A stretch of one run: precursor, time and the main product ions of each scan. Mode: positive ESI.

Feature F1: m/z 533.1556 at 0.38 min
362.0964 100, 272.0660 38, 353.0929 38, 191.0379 30, 263.0598 27, 281.0701 22, 200.0432 16, 182.0323 16, 321.0476 15, 279.0383 10, 261.0274 9, 344.0855 9, 363.0993 8, 242.0555 5

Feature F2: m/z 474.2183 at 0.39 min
132.1020 100, 86.0983 24, 132.0753 15, 163.0627 8, 133.1034 6, 97.0267 5, 128.0407 5, 134.0451 4, 208.0620 4, 280.0880 3, 127.0387 3, 225.0836 3, 90.0549 3, 97.0422 3

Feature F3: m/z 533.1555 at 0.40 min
362.0973 100, 272.0660 49, 191.0386 41, 353.0912 37, 263.0589 37, 200.0450 23, 182.0334 20, 281.0692 19, 321.0505 16, 344.0876 12, 279.0383 10, 261.0290 9, 363.1001 7, 242.0512 5

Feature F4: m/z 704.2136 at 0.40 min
365.1053 100, 362.0970 27, 163.0602 11, 366.1093 6, 353.0919 5, 325.1128 4, 145.0497 3, 363.0991 2, 272.0641 2, 281.0707 2, 343.1233 2, 127.0391 1, 204.0851 1

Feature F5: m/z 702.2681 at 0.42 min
362.0970 100, 163.0601 50, 325.1136 21, 145.0487 19, 353.0911 17, 365.1052 14, 272.0656 9, 343.1227 7, 363.0974 7, 281.0703 6, 127.0399 5, 263.0597 4, 164.0618 3, 344.0876 3

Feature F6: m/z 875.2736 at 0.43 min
362.0969 100, 533.1539 11, 363.0982 6, 533.6596 4, 353.0935 3, 534.1531 2, 272.0636 2, 364.0945 1

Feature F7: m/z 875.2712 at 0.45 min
362.0966 100, 533.1530 13, 363.0993 8, 353.0939 6, 533.6563 4, 364.0984 2, 534.1544 2, 281.0717 2, 272.0703 1

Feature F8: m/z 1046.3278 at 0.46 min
362.0967 100, 533.1561 40, 365.1052 16, 533.6565 13, 363.0982 8, 325.1128 6, 534.1569 6, 163.0588 4, 343.1233 2, 364.0921 2, 534.6537 2, 326.1151 2, 535.1565 2, 360.1529 2

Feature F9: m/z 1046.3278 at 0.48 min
362.0959 100, 533.1541 39, 533.6571 18, 365.1057 14, 363.1001 9, 534.1581 6, 343.1228 6, 325.1129 5, 163.0620 4, 534.6558 3, 364.0904 2, 366.1071 2, 360.1534 2, 535.1523 2

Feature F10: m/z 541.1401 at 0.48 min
277.0023 100, 397.0419 54, 379.0320 35, 295.0068 22, 198.9672 21, 337.0228 16, 349.0164 16, 278.0014 15, 216.9794 13, 271.0434 13, 234.9926 13, 145.0505 11, 361.0821 11, 127.0409 10

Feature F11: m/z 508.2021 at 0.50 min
120.0806 100, 166.0856 75, 365.1093 18, 121.0853 10, 149.0597 10, 167.0904 8, 163.0586 7, 347.0957 6, 131.0498 4, 138.0526 4, 145.0500 4, 127.0397 2, 194.9933 2, 166.1285 2

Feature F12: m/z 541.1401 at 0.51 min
277.0003 100, 397.0426 62, 379.0349 31, 295.0105 21, 174.9680 20, 216.9787 14, 163.0595 14, 271.0482 14, 234.9894 12, 145.0475 8, 301.0000 8, 198.9689 8, 349.0280 8, 280.0546 8

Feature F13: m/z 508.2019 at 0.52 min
120.0805 100, 166.0872 77, 365.1060 34, 121.0849 12, 167.0888 8, 103.0525 6, 163.0601 5, 138.0535 5, 127.0375 4, 145.0471 4, 347.0989 2, 168.0664 2, 310.1241 2, 365.1556 2

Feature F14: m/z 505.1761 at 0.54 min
120.0807 100, 166.0850 58, 163.0559 11, 145.0473 9, 149.0607 7, 159.0020 6, 103.0530 5, 107.0479 5, 166.1272 5, 235.9920 5, 168.0645 5, 204.0833 4, 120.1302 4, 103.0697 4

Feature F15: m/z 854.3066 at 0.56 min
511.1650 100, 204.0878 44, 168.0651 15, 512.1721 15, 186.0748 12, 366.1412 11, 138.0550 9, 513.1767 5, 205.0892 4, 365.1030 3, 350.1543 2, 166.0885 2, 367.1405 2, 397.0406 2

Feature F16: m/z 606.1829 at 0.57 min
362.0974 100, 264.0694 64, 191.0422 33, 353.0933 26, 200.0443 22, 272.0663 19, 279.0412 18, 182.0297 17, 435.1236 16, 281.0750 15, 363.0978 14, 321.0487 13, 332.0858 10, 140.0241 8

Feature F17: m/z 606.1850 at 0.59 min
362.0982 100, 264.0664 31, 353.0893 29, 272.0669 20, 435.1205 17, 200.0412 15, 191.0368 13, 281.0653 13, 182.0349 11, 321.0528 10, 365.1058 9, 261.0230 9, 263.0530 8, 273.0645 8

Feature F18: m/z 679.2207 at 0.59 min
365.1057 100, 366.1094 19, 337.1041 12, 362.0920 3, 186.0697 2, 367.1051 2, 435.1241 2, 163.0627 2, 622.0276 2, 138.0533 2, 337.0179 1, 338.1111 1, 191.0539 1, 366.2325 1

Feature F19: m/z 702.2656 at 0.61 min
362.0968 100, 163.0592 41, 365.1061 14, 145.0495 14, 325.1118 13, 353.0895 12, 281.0698 9, 363.0995 8, 344.0892 7, 343.1193 6, 263.0602 5, 272.0654 5, 364.0902 3, 164.0641 3

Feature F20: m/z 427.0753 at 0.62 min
279.0404 100, 261.0286 88, 189.0065 28, 297.0502 25, 280.0449 23, 219.0208 19, 177.0076 19, 170.9946 16, 134.9952 14, 237.0251 12, 281.0703 12, 262.0358 12, 165.0068 11, 192.0400 10

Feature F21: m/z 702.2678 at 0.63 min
362.0959 100, 163.0590 37, 353.0910 23, 365.1060 18, 145.0493 13, 325.1117 12, 272.0656 9, 263.0625 6, 343.1247 6, 281.0687 6, 363.0999 4, 164.0630 3, 191.0387 3, 332.0850 3

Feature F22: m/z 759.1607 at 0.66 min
483.0977 100, 603.1448 68, 321.0448 59, 435.0595 55, 279.0368 31, 417.0484 28, 393.0697 20, 484.1033 17, 261.0278 14, 437.0529 12, 485.1037 10, 351.0585 9, 315.0515 9, 436.0652 9

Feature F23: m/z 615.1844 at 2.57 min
337.1040 100, 338.1060 17, 301.0755 16, 469.9741 3, 295.9763 3, 302.0808 2, 306.9716 2, 308.0254 2, 427.1886 2, 570.9637 2, 505.0004 2, 478.8716 2, 417.9294 2, 509.5348 2

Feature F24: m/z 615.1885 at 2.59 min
337.1036 100, 338.1107 18, 301.0761 16, 339.1015 4, 371.0677 4, 302.0756 4, 436.9652 2, 323.0500 2, 369.0014 2, 417.0442 2, 472.4781 2, 521.0428 2, 486.0061 2, 567.1150 2

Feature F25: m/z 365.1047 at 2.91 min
365.1045 100, 347.0965 13, 230.0791 8, 195.0087 8, 191.0465 8, 237.1084 7, 294.8468 7, 133.0888 7, 204.0492 7, 270.1096 7, 339.2279 6, 209.0447 6, 170.9976 6, 170.9276 5

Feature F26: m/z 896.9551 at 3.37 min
371.2332 100, 116.0720 52, 441.2106 34, 298.1752 30, 84.0823 29, 370.1764 28, 868.9409 25, 309.1506 25, 240.1343 24, 353.2189 24, 257.1233 20, 129.1026 18, 258.1551 17, 365.1042 17

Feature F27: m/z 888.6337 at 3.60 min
286.1762 100, 183.1482 40, 211.1451 30, 120.0802 27, 191.1160 13, 219.1118 13, 129.1001 11, 219.1429 9, 676.3323 9, 677.3312 8, 189.1321 8, 388.1852 6, 365.0967 6, 418.9262 6

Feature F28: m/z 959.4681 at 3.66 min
286.1783 100, 183.1505 30, 287.1822 22, 211.1400 14, 365.1082 8, 143.1169 8, 858.9091 7, 279.0496 6, 712.6879 6, 858.3929 6, 454.2272 5, 302.1759 5, 735.0818 5, 691.8698 5

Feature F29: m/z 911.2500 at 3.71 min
286.1770 100, 183.1497 52, 233.1653 35, 211.1416 21, 120.0795 17, 287.1844 16, 240.1357 13, 261.1604 12, 385.2442 11, 461.2387 10, 189.1257 9, 788.3777 8, 786.3799 8, 845.0402 8

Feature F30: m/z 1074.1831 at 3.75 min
286.1766 100, 211.1451 48, 287.1799 20, 183.1492 17, 978.7915 8, 845.3705 8, 979.4511 7, 846.3766 7, 386.2499 6, 897.4279 6, 365.1037 6, 979.1089 6, 1049.1727 5, 284.1555 5

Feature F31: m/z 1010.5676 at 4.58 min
325.1873 100, 280.1670 83, 169.1335 81, 197.1284 73, 509.3078 70, 862.4703 67, 396.2208 63, 622.3883 62, 205.1167 62, 211.1446 50, 729.4050 49, 572.8300 49, 183.1483 48, 136.0750 46

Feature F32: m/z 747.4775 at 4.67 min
226.1170 100, 211.1436 49, 183.1490 33, 129.1033 27, 227.1040 27, 198.1237 26, 410.2361 26, 217.1309 26, 245.1336 26, 340.1624 26, 136.0743 25, 339.2047 24, 226.1519 23, 268.1631 21

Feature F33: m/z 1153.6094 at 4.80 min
226.1184 100, 340.1619 74, 211.1431 70, 410.2408 65, 233.1264 51, 453.2435 51, 183.1488 47, 244.1651 46, 566.3241 42, 578.3044 42, 268.1642 40, 473.2408 39, 245.1280 38, 480.3187 37

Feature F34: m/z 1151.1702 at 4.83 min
226.1182 100, 453.2434 56, 211.1450 49, 268.1655 46, 584.3060 45, 183.1481 45, 889.5500 41, 340.1598 40, 410.2396 38, 584.8077 36, 776.4717 35, 465.2116 35, 578.2999 32, 245.1271 32

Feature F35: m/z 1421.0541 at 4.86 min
239.1738 100, 211.1789 57, 336.2295 56, 449.3103 47, 211.1446 32, 453.2444 25, 226.1224 21, 1361.7716 21, 240.1803 17, 337.2333 16, 1421.0427 16, 350.2479 15, 1361.4877 15, 862.4736 14

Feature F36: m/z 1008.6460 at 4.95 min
226.1184 100, 211.1440 49, 183.1482 40, 323.1720 25, 436.2563 24, 624.3722 22, 354.1770 20, 197.1263 18, 511.2873 17, 198.1254 16, 227.1201 16, 410.2401 15, 136.0752 14, 470.2435 14

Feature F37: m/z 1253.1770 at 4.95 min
226.1173 100, 436.2569 69, 323.1722 56, 211.1439 44, 687.8825 40, 687.3827 36, 598.3063 34, 198.1250 32, 217.1359 30, 204.0857 30, 183.1485 27, 1059.6089 24, 1143.6461 23, 624.3768 23

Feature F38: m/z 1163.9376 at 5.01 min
226.1185 100, 436.2532 69, 211.1442 45, 183.1483 43, 323.1695 39, 511.2852 30, 453.2448 29, 327.1664 26, 598.3047 23, 1059.6178 23, 624.3658 22, 198.1235 22, 640.3802 22, 1143.6488 20

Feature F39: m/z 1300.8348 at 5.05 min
226.1171 100, 436.2562 53, 183.1481 45, 211.1440 45, 1059.6158 40, 323.1702 38, 327.1663 35, 268.1686 32, 198.1215 28, 169.0977 28, 410.2425 27, 511.2916 25, 470.2357 23, 354.1699 23

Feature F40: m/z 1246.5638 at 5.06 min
226.1156 100, 183.1495 36, 436.2570 24, 410.2419 23, 678.3847 23, 323.1683 22, 453.2424 21, 367.2342 19, 566.3213 18, 473.2404 18, 211.1424 17, 470.2452 17, 598.2990 17, 697.3665 17

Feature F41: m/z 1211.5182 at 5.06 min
226.1192 100, 183.1499 54, 211.1449 50, 323.1696 41, 453.2438 27, 227.1175 27, 436.2587 25, 624.3706 24, 217.1322 24, 136.0760 22, 1143.6492 21, 410.2384 21, 169.0943 19, 367.2382 18

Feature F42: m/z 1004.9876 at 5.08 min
226.1188 100, 211.1438 48, 183.1496 47, 323.1721 32, 198.1230 25, 227.1179 18, 453.2418 18, 169.1331 16, 339.2026 16, 197.1261 16, 136.0741 16, 624.3713 15, 436.2569 14, 354.1778 14

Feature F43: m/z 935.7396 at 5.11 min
226.1184 100, 183.1485 50, 211.1448 37, 198.1220 26, 323.1722 23, 110.0715 18, 453.2416 18, 245.1275 17, 598.3047 17, 327.1630 17, 169.1330 17, 339.2002 16, 354.1783 15, 120.0796 14

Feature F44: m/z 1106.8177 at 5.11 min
226.1196 100, 183.1488 85, 211.1440 82, 436.2547 59, 453.2426 53, 282.1848 33, 198.1247 32, 268.1646 31, 511.2864 29, 169.1322 29, 598.3018 27, 245.1265 26, 342.1888 25, 470.2365 25

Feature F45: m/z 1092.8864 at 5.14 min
226.1178 100, 211.1436 38, 183.1496 37, 198.1216 25, 470.2378 22, 436.2604 22, 598.2957 22, 440.2500 20, 323.1750 19, 268.1656 17, 511.2959 17, 410.2415 16, 101.0713 16, 578.3009 15

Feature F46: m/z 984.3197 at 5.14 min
226.1174 100, 183.1490 52, 211.1429 40, 436.2520 28, 323.1756 27, 511.2895 23, 640.3779 23, 946.5431 19, 453.2444 18, 212.1438 16, 697.3697 16, 507.2224 16, 198.1231 16, 598.3010 16

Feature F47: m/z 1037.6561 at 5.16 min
226.1188 100, 183.1493 67, 211.1425 53, 198.1231 32, 354.1766 28, 624.3671 25, 453.2403 24, 268.1656 24, 436.2554 21, 511.2879 20, 115.0875 17, 324.2271 17, 340.1599 17, 323.1743 15

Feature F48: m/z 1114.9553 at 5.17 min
226.1201 100, 183.1488 55, 268.1293 45, 381.2127 33, 624.3724 33, 436.2562 32, 354.1767 29, 211.1457 29, 511.2834 27, 399.2259 26, 946.5311 24, 565.3015 21, 197.1267 21, 410.2388 20

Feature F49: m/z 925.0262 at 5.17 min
226.1178 100, 211.1440 45, 183.1496 34, 198.1240 22, 453.2478 20, 268.1342 18, 245.1279 18, 697.3689 17, 327.1615 17, 169.1323 16, 199.1126 16, 217.1299 16, 286.1372 16, 354.1808 15

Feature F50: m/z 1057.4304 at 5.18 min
226.1192 100, 211.1451 44, 183.1494 44, 198.1219 33, 203.1199 27, 197.1259 26, 624.3760 25, 436.2528 20, 323.1718 20, 327.1642 19, 507.2267 18, 226.1534 17, 169.1310 17, 217.1322 16

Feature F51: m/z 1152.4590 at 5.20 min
226.1183 100, 183.1499 59, 211.1427 48, 155.1175 33, 862.4814 30, 1143.6453 30, 323.1707 30, 436.2540 29, 598.2967 28, 946.5364 27, 203.1275 27, 327.1680 25, 354.1747 25, 198.1253 23

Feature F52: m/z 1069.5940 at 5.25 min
226.1187 100, 211.1429 54, 183.1475 52, 436.2508 28, 624.3661 25, 354.1759 23, 453.2419 23, 323.1708 21, 226.1482 19, 598.2955 19, 697.3683 18, 533.3038 18, 327.1642 17, 243.1467 15

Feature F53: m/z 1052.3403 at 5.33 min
226.1197 100, 183.1494 32, 323.1734 26, 436.2534 26, 211.1445 24, 115.0860 21, 598.3042 21, 410.2391 20, 136.0745 20, 198.1240 20, 507.2202 17, 252.1096 15, 197.1331 15, 339.2061 14

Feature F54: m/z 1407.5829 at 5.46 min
1407.5734 100, 136.0760 87, 129.0985 54, 231.1163 42, 201.1208 39, 226.1159 36, 211.1502 35, 120.0849 35, 244.0899 35, 130.0686 32, 121.0830 31, 1405.7714 31, 1312.6239 29, 1405.6753 26

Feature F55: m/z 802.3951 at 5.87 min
337.2718 100, 220.0364 27, 338.2838 15, 184.0749 6, 268.0565 5, 556.2992 5, 593.9899 5, 488.2777 5, 506.9507 5, 506.4471 5, 294.0896 4, 568.6285 4, 604.3117 4, 343.3947 4

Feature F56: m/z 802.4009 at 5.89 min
337.2723 100, 220.0381 32, 338.2768 31, 522.9627 8, 538.2929 7, 784.6400 7, 477.0316 6, 556.2983 6, 604.3267 6, 200.0204 6, 372.8372 6, 140.0677 6, 437.2010 6, 507.2106 5

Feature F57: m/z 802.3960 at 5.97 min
337.2737 100, 556.3010 52, 538.2913 20, 338.2750 19, 557.3038 16, 586.3116 13, 152.0712 12, 604.3217 11, 220.0360 10, 478.2916 10, 170.0834 7, 140.0677 7, 568.3010 6, 188.0914 6

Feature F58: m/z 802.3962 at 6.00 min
337.2750 100, 556.3019 69, 557.3039 25, 538.2923 24, 140.0697 20, 338.2838 12, 586.3134 11, 604.3222 11, 294.0755 10, 152.0705 9, 170.0805 9, 188.0903 8, 766.3766 8, 478.3078 8

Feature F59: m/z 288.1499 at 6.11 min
265.1317 100, 247.1222 56, 283.1469 15, 229.1099 13, 248.1223 9, 211.0632 7, 136.9505 7, 247.1539 7, 169.0968 6, 245.0641 6, 116.9885 6, 230.1149 6, 174.9898 5, 234.9218 5

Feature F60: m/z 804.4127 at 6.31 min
339.2888 100, 558.3174 52, 340.2953 26, 540.3082 17, 588.3357 9, 559.3147 9, 541.3153 9, 152.0724 8, 570.3089 8, 607.3414 7, 134.0619 7, 560.3167 7, 188.0935 6, 354.7408 6

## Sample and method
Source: Homo sapiens
Mass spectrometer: maXis
Clinical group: healthy
Material: breast milk
Method: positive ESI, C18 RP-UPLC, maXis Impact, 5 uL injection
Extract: methanol-water (4:1)
